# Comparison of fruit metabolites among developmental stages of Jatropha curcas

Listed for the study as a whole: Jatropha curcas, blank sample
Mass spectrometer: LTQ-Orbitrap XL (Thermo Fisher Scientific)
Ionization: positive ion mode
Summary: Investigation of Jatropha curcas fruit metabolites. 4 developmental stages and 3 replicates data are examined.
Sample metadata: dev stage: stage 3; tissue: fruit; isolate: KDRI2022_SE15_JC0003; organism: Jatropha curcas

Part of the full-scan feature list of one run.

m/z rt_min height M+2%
185.045 6.25 2.2e5 -
204.082 6.25 2.0e5 -
705.186 6.25 1.8e5 -
281.123 6.25 1.4e5 -
846.310 6.25 1.2e5 -
325.089 6.25 9.8e4 -
828.300 6.25 9.3e4 -
159.077 6.25 9.0e4 -
370.171 6.25 7.5e4 -
127.041 6.25 6.2e4 -
326.106 6.25 6.1e4 -
1029.293 6.25 5.6e4 -
167.034 6.25 5.0e4 -
204.077 6.25 4.7e4 -
129.066 6.28 3.5e5 -
864.320 6.28 1.6e5 -
192.087 6.28 1.4e5 -
885.249 6.28 1.3e5 -
239.076 6.28 1.2e5 -
205.084 6.28 9.8e4 -
256.103 6.28 8.4e4 -
162.076 6.28 8.2e4 -
123.065 6.28 7.6e4 -
235.093 6.28 6.5e4 -
271.073 6.28 6.3e4 -
283.086 6.28 5.8e4 -
113.023 6.28 5.4e4 -
199.254 6.28 5.2e4 -
1047.303 6.28 4.6e4 -
157.050 6.28 4.2e4 -
177.087 6.28 4.0e4 -
565.156 6.30 3.8e5 -
282.087 6.30 2.6e5 -
380.108 6.30 1.8e5 -
298.062 6.30 1.8e5 -
372.119 6.30 1.8e5 -
388.094 6.30 1.1e5 -
134.056 6.30 1.0e5 -
475.088 6.30 8.5e4 -
379.088 6.30 8.4e4 -
277.032 6.30 7.0e4 -
414.046 6.30 6.2e4 -
461.134 6.30 5.8e4 -
105.055 6.30 4.8e4 -
529.135 6.30 4.5e4 -
545.944 6.30 4.3e4 -
253.060 6.30 3.8e4 -
547.145 6.34 3.8e5 -
191.103 6.34 3.0e5 -
371.102 6.34 2.5e5 -
461.150 6.34 1.7e5 -
727.209 6.34 1.6e5 -
363.113 6.34 1.5e5 -
193.071 6.34 1.5e5 -
637.140 6.34 1.3e5 -
441.101 6.34 1.2e5 -
295.102 6.34 1.1e5 -
117.102 6.34 1.0e5 -
295.024 6.34 1.0e5 -
519.178 6.34 8.3e4 -
228.108 6.34 7.9e4 -
100.076 6.34 7.6e4 -
405.098 6.34 7.0e4 -
192.055 6.34 6.4e4 -
273.082 6.34 6.2e4 -
444.140 6.34 5.9e4 -
812.421 6.34 5.8e4 -
289.057 6.34 5.5e4 -
371.604 6.34 4.8e4 -
198.101 6.34 4.3e4 -
383.116 6.34 3.8e4 -
226.129 6.37 1.8e5 -
783.217 6.37 1.4e5 -
452.129 6.37 1.0e5 -
277.090 6.37 9.1e4 -
818.915 6.37 8.7e4 -
360.157 6.37 8.6e4 -
249.037 6.37 6.5e4 -
488.197 6.37 6.5e4 -
360.139 6.37 6.3e4 -
200.044 6.37 5.1e4 -
118.086 6.40 3.6e5 -
1065.313 6.40 2.4e5 -
724.199 6.40 1.7e5 -
471.182 6.40 1.4e5 -
446.187 6.40 1.1e5 -
614.251 6.40 8.2e4 -
1046.331 6.40 5.9e4 -
384.081 6.40 5.7e4 -
223.093 6.40 5.4e4 -
867.785 6.40 5.2e4 -
696.726 6.40 4.5e4 -
402.161 6.40 4.5e4 -
476.197 6.42 3.5e5 -
300.165 6.42 2.1e5 -
127.050 6.42 2.1e5 -
325.106 6.42 1.7e5 -
1206.436 6.42 9.2e4 -
360.160 6.42 7.5e4 -
241.103 6.42 6.1e4 -
1189.408 6.42 5.4e4 -
649.219 6.45 4.2e5 -
504.192 6.45 2.4e5 -
684.256 6.45 2.2e5 -
363.069 6.45 1.8e5 -
374.166 6.45 1.0e5 -
1026.373 6.45 9.7e4 -
343.143 6.45 8.8e4 -
1198.415 6.45 6.3e4 -
1027.858 6.45 5.7e4 -
1206.929 6.45 4.3e4 -
1035.871 6.45 3.7e4 -
361.134 6.48 3.6e5 -
1027.357 6.48 3.0e5 -
251.076 6.48 2.5e5 -
1369.474 6.48 1.5e5 -
847.293 6.48 1.4e5 -
386.166 6.48 7.9e4 -
276.119 6.48 7.7e4 -
269.087 6.48 7.4e4 -
235.129 6.48 6.6e4 -
1407.431 6.48 6.0e4 -
200.092 6.48 4.9e4 -
326.011 6.48 4.8e4 -
1198.917 6.48 4.4e4 -
516.193 6.48 3.8e4 -
1386.500 6.51 2.2e5 23
1117.388 6.51 1.1e5 -
277.092 6.51 7.2e4 -
1125.901 6.51 5.2e4 -
951.397 6.51 4.4e4 -
1039.837 6.51 4.3e4 -
163.065 6.51 3.8e4 -
382.083 6.55 4.4e5 -
490.213 6.55 3.1e5 -
707.222 6.55 2.9e5 -
383.078 6.55 2.5e5 -
704.214 6.55 1.3e5 -
162.076 6.55 1.2e5 -
875.272 6.55 1.1e5 -
1066.316 6.55 1.0e5 -
1051.315 6.55 8.7e4 -
1046.833 6.55 7.3e4 -
1049.339 6.55 7.1e4 -
1039.337 6.55 7.0e4 -
883.258 6.55 6.9e4 -
867.284 6.55 6.6e4 -
211.552 6.55 6.3e4 -
889.262 6.55 5.4e4 -
220.082 6.55 4.2e4 -
367.082 6.58 2.1e5 -
709.198 6.58 1.9e5 -
533.155 6.58 1.6e5 -
281.070 6.58 1.2e5 -
362.097 6.58 1.2e5 -
541.141 6.58 1.1e5 -
457.077 6.58 8.4e4 -
712.200 6.58 7.8e4 -
354.108 6.58 7.8e4 -
370.083 6.58 7.8e4 -
525.166 6.58 7.7e4 -
610.219 6.58 7.4e4 -
696.225 6.58 6.8e4 -
503.208 6.58 6.6e4 -
452.129 6.58 6.2e4 -
727.209 6.58 6.1e4 -
324.059 6.58 5.3e4 -
371.102 6.58 4.6e4 -
1054.317 6.58 4.4e4 -
360.129 6.58 4.1e4 -
784.221 6.58 3.7e4 -
332.155 6.61 3.6e5 -
657.245 6.61 3.1e5 -
135.065 6.61 1.9e5 -
981.474 6.61 1.4e5 -
547.235 6.61 1.4e5 -
340.124 6.61 9.1e4 -
477.181 6.61 6.3e4 -
1153.034 6.61 5.5e4 -
285.118 6.61 4.3e4 -
187.108 6.64 4.3e5 -
147.022 6.64 3.5e5 -
353.085 6.64 3.1e5 -
190.119 6.64 1.5e5 -
1112.271 6.64 1.5e5 -
739.209 6.64 1.4e5 -
527.158 6.64 9.4e4 -
337.110 6.64 5.8e4 -
219.098 6.64 4.6e4 -
270.118 6.67 3.1e5 -
751.209 6.67 2.1e5 -
231.027 6.67 1.9e5 -
157.050 6.67 1.4e5 -
215.053 6.67 1.4e5 -
649.141 6.67 1.0e5 -
249.108 6.67 1.0e5 -
677.181 6.67 9.8e4 -
901.262 6.67 6.2e4 -
165.076 6.67 6.2e4 -
474.124 6.67 5.5e4 -
304.061 6.67 4.5e4 -
216.123 6.67 4.1e4 -
836.123 6.67 3.7e4 -
137.081 6.70 3.4e5 -
601.156 6.70 3.2e5 -
589.156 6.70 2.9e5 -
171.077 6.70 2.4e5 -
615.135 6.70 2.3e5 -
499.088 6.70 1.9e5 -
132.077 6.70 1.8e5 -
385.134 6.70 1.5e5 -
238.092 6.70 1.4e5 -
559.145 6.70 1.2e5 -
765.188 6.70 8.1e4 -
166.036 6.70 7.8e4 -
302.076 6.70 7.4e4 -
409.092 6.70 6.7e4 -
316.082 6.70 5.9e4 -
291.048 6.70 5.6e4 -
348.051 6.70 5.1e4 -
724.025 6.70 4.7e4 -
323.092 6.70 3.7e4 -
176.092 6.74 4.5e5 -
146.045 6.74 4.1e5 -
397.092 6.74 3.7e5 21
195.088 6.74 1.5e5 -
167.091 6.74 1.1e5 -
149.081 6.74 1.1e5 -
513.067 6.74 8.8e4 -
487.088 6.74 8.6e4 -
340.066 6.74 7.7e4 -
629.114 6.74 7.5e4 -
355.124 6.74 7.3e4 -
131.070 6.74 6.7e4 -
263.034 6.74 6.0e4 -
235.175 6.74 5.0e4 -
740.213 6.74 3.9e4 -
242.081 6.74 3.7e4 -
603.135 6.77 1.5e5 -
423.072 6.77 1.0e5 -
138.058 6.77 9.8e4 -
318.071 6.77 9.1e4 -
415.092 6.77 8.1e4 -
393.097 6.77 8.1e4 -
725.235 6.77 7.1e4 -
267.107 6.77 6.7e4 -
591.135 6.77 5.7e4 -
577.156 6.77 5.5e4 -
310.082 6.77 5.5e4 -
296.076 6.77 5.3e4 -
1027.383 6.77 5.2e4 -
206.044 6.77 4.8e4 -
143.082 6.77 3.8e4 -
113.060 6.77 3.7e4 -
753.188 6.77 3.6e4 -
571.235 6.80 2.4e5 -
218.102 6.80 1.8e5 -
119.070 6.80 1.0e5 -
425.177 6.80 8.7e4 -
471.096 6.80 7.6e4 -
171.029 6.80 7.2e4 -
605.204 6.80 6.5e4 -
445.193 6.80 5.9e4 -
369.103 6.80 4.3e4 -
291.119 6.80 4.2e4 -
351.092 6.80 3.8e4 -
429.082 6.83 2.0e5 -
277.103 6.83 1.5e5 -
356.061 6.83 1.5e5 -
334.066 6.83 1.4e5 -
746.329 6.83 1.3e5 -
143.034 6.83 9.1e4 -
235.186 6.83 5.6e4 -
617.115 6.83 5.4e4 -
573.124 6.83 5.0e4 -
501.067 6.83 4.6e4 -
411.071 6.86 3.5e5 -
321.003 6.86 9.2e4 -
437.051 6.86 8.9e4 -
222.039 6.86 8.3e4 -
580.154 6.86 7.1e4 -
455.061 6.86 7.1e4 -
320.109 6.86 5.8e4 -
326.077 6.86 5.6e4 -
351.050 6.86 5.6e4 -
339.014 6.86 5.5e4 -
337.071 6.86 5.5e4 -
393.061 6.86 5.1e4 -
214.050 6.86 4.7e4 -
712.025 6.86 4.3e4 -
233.024 6.86 3.9e4 -
306.130 6.86 3.8e4 -
517.224 6.89 3.1e5 -
130.086 6.89 2.7e5 -
112.076 6.89 2.3e5 -
295.024 6.89 2.1e5 -
202.107 6.89 2.0e5 -
175.111 6.89 1.9e5 -
129.102 6.89 1.8e5 -
277.013 6.89 1.6e5 -
176.105 6.89 1.4e5 -
1139.653 6.89 1.3e5 15
344.155 6.89 1.0e5 -
213.064 6.89 7.1e4 -
474.556 6.89 5.1e4 -
304.082 6.89 5.0e4 -
535.270 6.89 4.4e4 -
577.967 6.89 4.3e4 -
147.065 6.92 3.7e5 -
249.037 6.92 2.9e5 -
349.208 6.92 2.7e5 -
123.055 6.92 2.5e5 -
228.108 6.92 2.3e5 -
129.055 6.92 2.0e5 -
175.104 6.92 1.4e5 -
131.118 6.92 1.4e5 -
233.063 6.92 1.0e5 -
441.082 6.92 9.9e4 -
309.118 6.92 7.8e4 -
325.035 6.92 6.2e4 -
459.093 6.92 6.0e4 -
175.119 6.92 5.5e4 -
175.100 6.92 5.2e4 -
303.142 6.92 5.2e4 -
143.050 6.92 4.7e4 -
192.055 6.92 4.5e4 -
311.052 6.92 4.2e4 -
819.916 6.92 3.9e4 -
158.003 6.96 3.5e5 -
415.103 6.96 2.8e5 -
201.993 6.96 1.9e5 -
177.034 6.96 1.3e5 -
312.071 6.96 1.0e5 -
151.039 6.96 8.5e4 -
200.044 6.96 7.9e4 -
130.008 6.96 7.9e4 -
164.055 6.96 7.0e4 -
297.040 6.96 6.7e4 -
290.076 6.96 6.2e4 -
369.097 6.96 5.5e4 -
341.030 6.96 5.2e4 -
218.060 6.96 4.3e4 -
365.085 6.96 3.8e4 -
251.034 6.99 2.6e5 -
101.060 6.99 2.6e5 -
222.061 6.99 2.4e5 -
206.102 6.99 1.3e5 -
130.526 6.99 1.1e5 -
221.024 6.99 1.0e5 -
341.102 6.99 9.0e4 -
278.087 6.99 7.4e4 -
319.161 6.99 7.0e4 -
381.061 6.99 7.0e4 -
134.987 6.99 6.6e4 -
444.032 6.99 5.7e4 -
355.082 7.02 2.7e5 -
130.602 7.02 5.6e4 -
230.990 7.05 4.3e5 -
295.102 7.05 4.1e5 -
351.069 7.05 2.9e5 -
522.203 7.05 1.9e5 -
425.177 7.05 1.6e5 -
397.056 7.05 1.5e5 -
313.113 7.05 1.5e5 -
188.067 7.05 1.5e5 -
543.132 7.05 1.3e5 -
348.140 7.05 1.1e5 -
238.639 7.05 8.6e4 -
335.095 7.05 6.6e4 -
124.039 7.05 6.5e4 -
505.176 7.05 6.1e4 -
235.081 7.05 4.0e4 -
354.140 7.09 4.3e5 -
173.056 7.09 4.2e5 -
205.118 7.09 4.0e5 -
178.107 7.09 4.0e5 -
607.208 7.09 3.3e5 -
305.087 7.09 3.0e5 -
742.262 7.09 2.9e5 -
447.171 7.09 2.5e5 -
323.097 7.09 2.4e5 -
492.192 7.09 2.3e5 -
287.076 7.09 1.9e5 -
217.118 7.09 1.8e5 -
212.113 7.09 1.7e5 -
315.129 7.09 1.6e5 -
683.144 7.09 1.6e5 -
285.118 7.09 1.5e5 -
627.177 7.09 1.4e5 -
368.155 7.09 1.3e5 -
353.066 7.09 1.2e5 -
247.081 7.09 1.2e5 -
276.119 7.09 1.2e5 -
645.187 7.09 1.2e5 -
375.069 7.09 1.2e5 -
624.235 7.09 1.1e5 -
177.076 7.09 1.1e5 -
162.076 7.09 1.1e5 -
233.042 7.09 1.0e5 -
763.191 7.09 9.4e4 -
